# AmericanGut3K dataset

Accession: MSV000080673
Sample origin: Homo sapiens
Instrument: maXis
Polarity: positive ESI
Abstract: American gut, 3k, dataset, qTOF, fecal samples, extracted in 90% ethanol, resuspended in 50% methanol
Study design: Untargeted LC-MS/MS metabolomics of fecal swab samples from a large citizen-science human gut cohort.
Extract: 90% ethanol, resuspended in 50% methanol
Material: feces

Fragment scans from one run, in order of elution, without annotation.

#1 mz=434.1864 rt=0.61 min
- 122.026:8
- 161.064:11
- 169.098:8
- 212.088:8
- 376.171:11
- 389.892:8
- 393.182:8
- 416.184:8
- 431.266:10
- 434.193:100

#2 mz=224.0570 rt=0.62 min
- 137.015:9
- 144.026:9
- 144.046:12
- 161.081:14
- 162.055:100
- 163.057:10
- 164.037:19
- 165.016:9
- 206.055:14
- 206.088:10

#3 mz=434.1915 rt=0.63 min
- 127.093:10
- 201.071:12
- 202.090:13
- 216.084:10
- 305.101:12
- 374.156:14
- 415.789:10
- 416.138:10
- 416.192:11
- 434.197:100

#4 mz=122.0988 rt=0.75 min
- 90.019:4
- 93.068:3
- 104.057:3
- 106.066:4
- 120.081:4
- 122.098:100

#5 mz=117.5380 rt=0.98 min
- 113.039:100

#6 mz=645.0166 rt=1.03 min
- 243.026:40
- 252.930:31
- 340.376:33
- 459.044:52
- 517.553:59
- 521.523:51
- 542.217:29
- 554.167:32
- 554.931:28
- 645.008:100

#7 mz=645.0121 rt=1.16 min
- 80.950:90
- 140.062:63
- 269.105:52
- 302.865:100
- 473.062:69
- 516.861:60
- 584.995:81
- 601.574:60
- 602.030:52
- 603.263:56

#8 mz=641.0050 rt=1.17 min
- 283.065:53
- 286.937:55
- 447.548:53
- 469.717:55
- 479.992:65
- 522.497:78
- 550.072:53
- 561.981:53
- 621.141:73
- 640.997:100

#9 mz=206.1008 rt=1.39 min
- 118.068:11
- 130.066:9
- 144.081:10
- 146.060:29
- 147.066:8
- 170.057:6
- 184.978:5
- 188.071:100
- 189.074:21
- 190.076:5

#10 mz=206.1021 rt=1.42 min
- 118.067:13
- 133.085:5
- 144.081:5
- 146.061:43
- 147.070:5
- 159.092:6
- 188.071:100
- 189.077:15

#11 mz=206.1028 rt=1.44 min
- 118.065:12
- 132.079:6
- 142.067:4
- 144.083:19
- 146.061:48
- 159.093:8
- 170.063:7
- 188.072:100
- 189.077:11

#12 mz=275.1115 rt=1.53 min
- 185.082:7
- 186.929:9
- 215.127:11
- 228.141:12
- 232.088:10
- 238.148:8
- 251.878:7
- 259.119:7
- 264.934:8
- 275.114:100

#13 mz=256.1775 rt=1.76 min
- 89.061:18
- 133.085:78
- 152.099:6
- 186.003:4
- 195.130:8
- 221.098:5
- 237.933:7
- 239.149:100
- 240.123:7
- 240.152:17

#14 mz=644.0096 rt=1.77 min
- 248.984:4
- 388.152:4
- 491.113:7
- 510.006:5
- 556.575:6
- 581.672:6
- 599.163:4
- 606.058:4
- 641.010:14
- 644.009:100

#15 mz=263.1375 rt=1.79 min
- 261.131:100
- 263.137:26

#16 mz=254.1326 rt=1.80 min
- 89.060:25
- 103.040:24
- 121.083:7
- 133.087:38
- 207.126:8
- 208.131:5
- 235.124:5
- 239.149:100

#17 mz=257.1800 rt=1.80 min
- 89.061:29
- 133.086:22
- 177.114:5
- 239.150:100
- 240.154:7

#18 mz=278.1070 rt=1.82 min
- 99.991:33
- 166.073:27
- 207.045:42
- 213.923:26
- 215.138:28
- 230.885:36
- 251.049:36
- 253.084:28
- 267.110:49
- 276.116:100

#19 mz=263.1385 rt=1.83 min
- 261.132:100
- 263.136:26

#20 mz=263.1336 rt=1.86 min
- 155.065:5
- 261.133:100
- 263.136:22

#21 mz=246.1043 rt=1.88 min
- 139.053:62
- 142.088:62
- 162.110:64
- 170.026:70
- 178.942:77
- 201.126:64
- 204.934:57
- 219.063:60
- 228.124:72
- 246.103:100

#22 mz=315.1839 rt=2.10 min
- 89.060:21
- 103.041:100
- 133.085:26
- 147.066:33
- 191.091:33
- 192.099:11
- 279.149:91
- 280.148:18
- 281.143:11
- 297.158:46

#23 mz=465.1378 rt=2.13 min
- 116.073:14
- 239.098:9
- 262.890:11
- 310.168:8
- 325.927:9
- 331.970:9
- 385.166:10
- 423.141:9
- 463.100:9
- 465.143:100

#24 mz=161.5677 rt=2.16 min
- 86.009:21
- 106.028:14
- 113.038:43
- 126.046:43
- 135.051:24
- 139.054:95
- 139.984:23
- 145.018:16
- 148.058:100

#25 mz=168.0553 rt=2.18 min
- 79.060:8
- 89.066:7
- 102.967:6
- 126.044:13
- 137.016:6
- 139.052:19
- 148.054:14
- 155.051:6
- 163.028:7
- 168.055:100

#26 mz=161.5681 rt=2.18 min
- 84.958:13
- 89.062:15
- 100.991:32
- 123.934:20
- 126.048:85
- 137.956:17
- 139.054:100
- 145.021:37
- 148.058:69

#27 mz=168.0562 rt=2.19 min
- 95.091:6
- 113.037:5
- 116.075:7
- 117.018:6
- 126.007:6
- 139.009:6
- 139.052:8
- 145.031:6
- 151.100:14
- 168.057:100

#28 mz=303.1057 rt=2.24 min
- 86.099:20
- 107.032:27
- 171.036:41
- 179.061:29
- 185.128:27
- 207.055:41
- 225.065:25
- 235.048:24
- 253.071:20
- 303.105:100

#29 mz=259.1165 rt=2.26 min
- 141.094:7
- 145.098:7
- 152.019:9
- 189.043:11
- 202.089:11
- 207.057:8
- 208.056:8
- 235.047:20
- 253.057:7
- 259.117:100

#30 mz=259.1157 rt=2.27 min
- 123.082:9
- 171.036:10
- 175.184:8
- 194.949:10
- 207.055:21
- 214.071:9
- 235.049:15
- 250.100:10
- 253.055:14
- 259.114:100

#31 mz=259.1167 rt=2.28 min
- 143.069:10
- 153.132:9
- 181.084:10
- 207.064:8
- 235.016:8
- 235.042:18
- 243.113:8
- 253.065:10
- 257.244:9
- 259.118:100

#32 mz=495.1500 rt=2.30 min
- 185.072:9
- 236.115:9
- 256.011:9
- 262.077:13
- 300.059:9
- 366.148:10
- 423.215:11
- 467.262:10
- 492.100:9
- 495.148:100

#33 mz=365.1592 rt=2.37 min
- 305.158:12
- 363.164:100
- 365.159:9

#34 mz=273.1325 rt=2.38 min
- 99.044:7
- 100.065:4
- 121.064:4
- 167.088:5
- 180.068:6
- 203.037:6
- 214.140:7
- 235.071:5
- 243.144:6
- 273.132:100

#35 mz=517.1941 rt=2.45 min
- 131.071:8
- 229.163:11
- 312.985:8
- 403.210:9
- 437.240:100
- 438.240:22
- 443.115:8
- 478.105:11
- 508.119:11
- 515.224:16

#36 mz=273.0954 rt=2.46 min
- 121.034:7
- 157.015:7
- 163.093:8
- 194.118:7
- 202.087:6
- 215.095:12
- 227.090:7
- 266.901:9
- 271.193:8
- 273.095:100

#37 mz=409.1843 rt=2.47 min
- 407.191:100
- 409.184:49

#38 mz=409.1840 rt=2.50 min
- 349.182:10
- 407.190:100
- 409.186:25

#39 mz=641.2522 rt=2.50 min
- 89.062:17
- 133.089:19
- 134.089:4
- 156.012:18
- 177.114:14
- 271.031:7
- 371.229:100
- 372.232:17

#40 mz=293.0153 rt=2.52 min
- 109.103:9
- 115.076:9
- 123.109:8
- 145.103:10
- 159.015:9
- 171.127:9
- 173.046:9
- 193.139:9
- 207.066:8
- 293.017:100

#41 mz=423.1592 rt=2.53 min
- 181.012:6
- 193.088:5
- 233.079:6
- 305.156:6
- 363.171:7
- 363.235:5
- 364.172:5
- 421.074:5
- 421.167:100
- 423.158:72

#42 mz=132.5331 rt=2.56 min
- 86.098:100
- 100.017:5
- 108.032:7
- 108.987:5
- 112.019:6
- 113.968:6
- 116.074:6
- 118.046:8
- 121.026:9
- 130.031:27

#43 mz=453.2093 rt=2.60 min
- 451.214:65
- 453.210:100

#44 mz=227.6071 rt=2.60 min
- 139.053:24
- 145.019:26
- 161.065:52
- 163.028:33
- 181.042:8
- 183.077:41
- 189.046:13
- 205.093:100
- 206.094:8
- 207.055:57

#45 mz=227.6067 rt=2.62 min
- 139.054:36
- 161.067:70
- 163.027:27
- 171.033:23
- 181.039:26
- 183.080:73
- 189.045:58
- 205.091:100
- 207.054:63
- 225.061:26

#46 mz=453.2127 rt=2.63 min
- 393.210:12
- 451.216:100
- 453.214:12

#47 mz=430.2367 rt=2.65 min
- 89.060:36
- 103.040:6
- 133.087:37
- 177.113:21
- 221.140:8
- 371.225:4
- 415.255:100
- 416.257:10

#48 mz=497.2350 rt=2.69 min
- 451.226:4
- 495.243:100
- 497.237:90

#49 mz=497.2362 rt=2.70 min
- 495.244:63
- 497.237:100

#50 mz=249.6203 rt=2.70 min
- 145.019:16
- 161.068:37
- 163.028:27
- 174.075:17
- 183.080:21
- 189.045:29
- 205.092:55
- 207.056:59
- 227.105:100
- 233.068:31

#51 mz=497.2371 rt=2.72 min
- 437.237:8
- 495.240:100
- 497.236:42

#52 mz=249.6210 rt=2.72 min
- 145.014:18
- 161.068:59
- 163.030:25
- 174.068:17
- 183.083:23
- 189.047:43
- 205.093:40
- 207.052:57
- 227.104:100
- 233.071:36

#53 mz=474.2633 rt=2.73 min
- 89.061:39
- 133.087:38
- 177.113:20
- 221.140:8
- 265.166:4
- 459.280:100
- 460.284:15

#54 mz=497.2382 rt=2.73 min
- 437.238:12
- 495.242:100
- 497.240:9

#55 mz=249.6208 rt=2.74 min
- 145.019:38
- 161.066:42
- 163.027:25
- 174.087:18
- 189.045:17
- 196.084:21
- 205.094:100
- 207.054:21
- 227.105:96
- 233.071:51

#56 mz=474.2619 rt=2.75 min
- 89.061:33
- 103.040:5
- 133.087:36
- 177.113:17
- 221.138:5
- 459.281:100
- 460.282:13

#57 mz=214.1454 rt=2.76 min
- 83.087:23
- 126.092:100
- 127.098:14
- 168.138:5
- 182.049:4
- 196.133:31
- 197.121:10
- 214.144:72

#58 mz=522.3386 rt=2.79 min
- 89.061:48
- 133.087:49
- 177.113:21
- 221.139:7
- 265.166:4
- 503.307:100
- 504.310:21
- 505.312:5
- 520.333:95
- 522.339:5

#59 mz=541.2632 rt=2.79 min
- 539.268:66
- 541.263:100

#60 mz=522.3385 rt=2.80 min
- 87.045:4
- 89.061:46
- 133.087:50
- 177.113:21
- 221.138:6
- 503.306:100
- 504.310:20
- 505.312:5
- 520.333:95
- 522.339:5

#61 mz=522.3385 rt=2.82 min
- 89.061:43
- 133.087:50
- 177.113:23
- 221.140:7
- 265.166:6
- 503.307:100
- 504.310:22
- 505.312:6
- 520.333:96
- 522.338:5

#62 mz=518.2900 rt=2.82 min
- 89.061:35
- 133.087:40
- 177.113:19
- 221.139:7
- 503.307:100
- 504.310:16

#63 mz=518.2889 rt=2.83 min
- 89.061:45
- 103.040:6
- 133.087:48
- 177.114:19
- 221.140:5
- 265.165:5
- 503.306:100
- 504.309:17

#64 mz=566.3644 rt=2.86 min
- 89.061:30
- 133.087:33
- 177.113:13
- 221.139:5
- 547.332:66
- 548.336:16
- 549.340:5
- 564.359:100
- 566.365:6

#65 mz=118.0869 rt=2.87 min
- 91.057:5
- 115.055:13
- 118.088:100

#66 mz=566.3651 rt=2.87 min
- 89.061:25
- 133.087:28
- 177.113:13
- 221.139:4
- 547.333:64
- 548.337:16
- 564.359:100
- 566.363:6

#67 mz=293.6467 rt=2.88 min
- 189.046:54
- 205.092:31
- 207.053:33
- 218.099:27
- 233.070:41
- 240.113:27
- 249.119:57
- 251.081:64
- 271.131:100
- 277.096:71

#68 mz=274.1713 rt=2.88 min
- 89.064:58
- 102.069:11
- 124.079:10
- 133.087:100
- 155.104:25
- 164.107:11
- 177.101:30
- 200.044:12
- 239.148:12
- 274.171:32

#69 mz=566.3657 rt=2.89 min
- 89.061:24
- 133.087:28
- 177.113:12
- 221.139:5
- 547.332:64
- 548.336:17
- 564.359:100
- 566.365:5

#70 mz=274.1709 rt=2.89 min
- 80.055:10
- 89.061:100
- 102.069:11
- 110.974:10
- 111.076:11
- 133.084:42
- 155.102:12
- 190.991:9
- 215.225:8
- 274.170:31

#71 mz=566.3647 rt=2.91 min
- 89.061:32
- 133.087:34
- 177.113:14
- 221.140:4
- 547.333:62
- 548.337:16
- 564.360:100
- 566.365:6

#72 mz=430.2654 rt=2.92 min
- 87.044:100
- 89.061:31
- 133.087:35
- 177.112:29
- 219.126:8
- 277.131:8
- 413.241:98
- 414.242:22
- 428.261:10
- 430.268:53

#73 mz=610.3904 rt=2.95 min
- 89.061:19
- 133.087:22
- 177.113:10
- 591.359:46
- 592.362:13
- 608.386:100
- 610.389:6

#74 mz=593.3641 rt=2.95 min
- 87.044:5
- 89.061:65
- 133.087:73
- 177.113:43
- 221.140:13
- 265.164:9
- 309.191:6
- 353.216:5
- 591.358:100
- 593.363:7

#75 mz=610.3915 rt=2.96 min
- 89.061:20
- 133.087:24
- 177.113:10
- 591.359:45
- 592.362:11
- 608.386:100
- 610.390:7

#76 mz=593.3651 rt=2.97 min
- 87.046:7
- 89.061:59
- 133.087:71
- 175.097:6
- 177.113:42
- 221.139:14
- 265.165:6
- 309.193:7
- 591.359:100
- 593.365:7

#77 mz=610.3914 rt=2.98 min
- 89.061:38
- 133.087:36
- 177.113:12
- 591.359:46
- 592.362:11
- 608.386:100
- 610.393:7

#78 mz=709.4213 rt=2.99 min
- 89.060:31
- 133.087:34
- 177.112:28
- 178.114:11
- 209.120:11
- 277.161:13
- 427.257:14
- 436.139:12
- 665.270:11
- 709.426:100

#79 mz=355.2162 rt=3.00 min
- 89.061:100
- 133.087:30
- 138.101:13
- 163.096:14
- 177.120:18
- 183.119:13
- 313.145:18
- 339.206:16
- 343.189:16
- 353.190:24

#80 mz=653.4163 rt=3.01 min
- 87.045:10
- 89.061:96
- 133.087:90
- 134.092:9
- 177.114:34
- 221.140:7
- 635.386:96
- 636.387:30
- 637.392:8
- 653.414:100

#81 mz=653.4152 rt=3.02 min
- 87.045:6
- 89.061:62
- 133.087:69
- 134.092:5
- 177.114:30
- 221.140:7
- 635.385:100
- 636.387:30
- 637.391:8
- 653.415:100

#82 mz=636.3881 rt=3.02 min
- 87.044:9
- 89.061:81
- 133.087:100
- 175.098:8
- 177.113:58
- 221.139:24
- 265.165:14
- 309.189:7
- 327.204:9
- 636.388:54

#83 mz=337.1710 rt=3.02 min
- 89.060:24
- 133.087:16
- 144.078:5
- 166.090:9
- 177.114:9
- 188.106:8
- 207.054:7
- 315.156:10
- 329.189:6
- 337.171:100

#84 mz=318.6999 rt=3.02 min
- 80.055:19
- 87.045:7
- 89.061:100
- 102.068:24
- 124.081:19
- 133.087:89
- 146.097:11
- 155.100:18
- 177.113:29
- 199.124:8

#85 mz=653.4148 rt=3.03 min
- 87.045:6
- 89.061:53
- 133.087:62
- 134.091:4
- 177.114:24
- 221.139:8
- 635.385:92
- 636.387:27
- 637.388:7
- 653.415:100

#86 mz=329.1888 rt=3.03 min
- 89.061:100
- 133.089:81
- 144.079:65
- 155.100:14
- 166.092:43
- 177.112:54
- 188.104:23
- 219.121:14
- 221.139:17
- 329.188:22

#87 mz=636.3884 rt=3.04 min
- 87.045:15
- 89.061:69
- 133.087:100
- 134.089:8
- 177.113:52
- 221.137:12
- 265.169:12
- 309.194:12
- 353.217:8
- 636.390:47

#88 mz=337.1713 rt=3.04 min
- 89.061:24
- 133.087:18
- 144.078:8
- 166.091:19
- 177.112:14
- 210.120:6
- 251.083:8
- 318.199:8
- 321.124:7
- 337.171:100

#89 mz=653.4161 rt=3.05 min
- 87.045:5
- 89.060:52
- 131.072:5
- 133.087:59
- 177.113:25
- 221.139:6
- 635.386:100
- 636.388:29
- 637.393:8
- 653.414:96

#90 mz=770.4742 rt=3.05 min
- 89.061:33
- 131.074:4
- 133.087:49
- 145.087:3
- 177.112:22
- 189.114:4
- 221.138:5
- 753.451:16
- 754.456:6
- 770.473:100

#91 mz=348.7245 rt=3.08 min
- 89.061:100
- 102.070:16
- 133.086:94
- 155.099:32
- 177.114:68
- 199.127:19
- 221.141:27
- 265.166:15
- 340.213:18
- 347.169:13

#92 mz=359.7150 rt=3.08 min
- 89.061:100
- 133.087:71
- 144.079:45
- 166.092:47
- 188.104:40
- 221.141:13
- 232.133:16
- 254.145:15
- 337.168:12
- 351.200:31

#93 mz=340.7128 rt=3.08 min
- 80.056:19
- 87.046:9
- 89.061:100
- 102.068:27
- 124.082:25
- 133.087:86
- 146.094:12
- 155.100:31
- 177.113:37
- 199.127:8

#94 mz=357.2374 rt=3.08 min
- 89.061:100
- 133.087:68
- 155.102:24
- 177.114:49
- 199.127:30
- 221.139:36
- 243.153:15
- 337.174:20
- 340.212:38
- 340.714:17

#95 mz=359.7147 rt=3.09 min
- 89.061:100
- 133.087:65
- 144.079:35
- 166.092:36
- 177.114:29
- 188.105:24
- 210.118:25
- 221.139:10
- 232.130:12
- 351.203:33

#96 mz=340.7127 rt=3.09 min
- 80.055:20
- 89.061:100
- 102.069:27
- 124.083:27
- 133.087:78
- 134.090:7
- 155.099:22
- 177.113:42
- 199.126:8
- 221.139:9

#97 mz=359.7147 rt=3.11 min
- 89.061:100
- 133.087:71
- 144.078:46
- 166.092:40
- 177.114:39
- 188.107:38
- 210.117:22
- 232.130:21
- 351.203:43
- 351.703:24

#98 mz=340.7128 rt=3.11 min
- 80.055:14
- 89.061:100
- 90.062:7
- 102.069:26
- 124.080:10
- 133.087:78
- 155.101:19
- 164.107:7
- 177.115:29
- 221.139:8

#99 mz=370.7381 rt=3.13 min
- 89.061:90
- 124.082:15
- 133.088:100
- 144.079:11
- 155.099:27
- 177.113:68
- 199.126:28
- 221.140:28
- 362.225:27
- 369.185:14

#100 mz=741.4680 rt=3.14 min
- 87.045:9
- 89.061:88
- 133.087:94
- 134.091:7
- 177.115:31
- 221.138:7
- 723.438:59
- 724.443:14
- 725.443:7
- 741.466:100
